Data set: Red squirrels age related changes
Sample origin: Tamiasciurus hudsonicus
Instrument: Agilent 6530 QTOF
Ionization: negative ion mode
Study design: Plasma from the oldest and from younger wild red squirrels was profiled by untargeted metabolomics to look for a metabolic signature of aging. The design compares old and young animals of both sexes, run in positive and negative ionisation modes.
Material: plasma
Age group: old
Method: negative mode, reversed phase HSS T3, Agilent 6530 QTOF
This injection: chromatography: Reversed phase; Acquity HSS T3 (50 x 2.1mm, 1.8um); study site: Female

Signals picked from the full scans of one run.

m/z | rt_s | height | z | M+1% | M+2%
187.096 | 645 | 1.4e3 | - | - | -
219.847 | 645 | 1.2e3 | - | - | -
207.930 | 646 | 1.3e3 | - | - | -
487.306 | 649 | 1.5e3 | - | - | -
242.944 | 650 | 1.5e3 | - | - | -
189.113 | 650 | 1.4e3 | - | - | -
257.819 | 651 | 2.8e3 | - | - | -
363.181 | 653 | 1.3e3 | - | - | -
515.286 | 656 | 2.3e3 | 1 | 33 | -
267.040 | 656 | 1.3e3 | - | - | -
245.055 | 656 | 1.5e3 | - | - | -
349.935 | 656 | 1.2e3 | - | - | -
162.838 | 657 | 3.8e3 | - | - | -
277.127 | 657 | 1.7e3 | - | - | -
247.155 | 657 | 1.7e3 | - | - | -
311.963 | 657 | 1.5e3 | - | - | -
271.050 | 657 | 1.4e3 | - | - | -
277.066 | 657 | 1.8e3 | - | - | -
223.074 | 657 | 1.2e3 | - | - | -
333.157 | 658 | 2.5e3 | - | - | -
387.201 | 660 | 2.2e3 | 1 | 28 | -
311.899 | 661 | 1.8e3 | - | - | -
309.903 | 661 | 1.6e3 | - | - | -
149.060 | 662 | 7.1e3 | 1 | 12 | -
217.048 | 662 | 2.3e3 | - | - | -
140.986 | 662 | 3.6e3 | - | - | -
245.139 | 668 | 3.2e3 | - | - | -
207.050 | 669 | 1.2e3 | - | - | -
239.095 | 672 | 1.4e3 | - | - | -
683.329 | 672 | 3.3e3 | 1 | 43 | 10
130.956 | 672 | 1.2e3 | - | - | -
219.846 | 673 | 1.4e3 | - | - | -
203.129 | 674 | 8.2e3 | 1 | 13 | -
171.102 | 677 | 5.4e3 | 1 | 15 | -
413.166 | 677 | 2.6e3 | - | - | -
509.239 | 679 | 2.2e3 | 1 | 29 | -
207.051 | 681 | 1.3e3 | - | - | -
445.190 | 687 | 6.4e3 | 1 | 27 | -
309.102 | 690 | 2.3e3 | 1 | 30 | -
529.265 | 690 | 2.1e3 | 1 | 30 | -
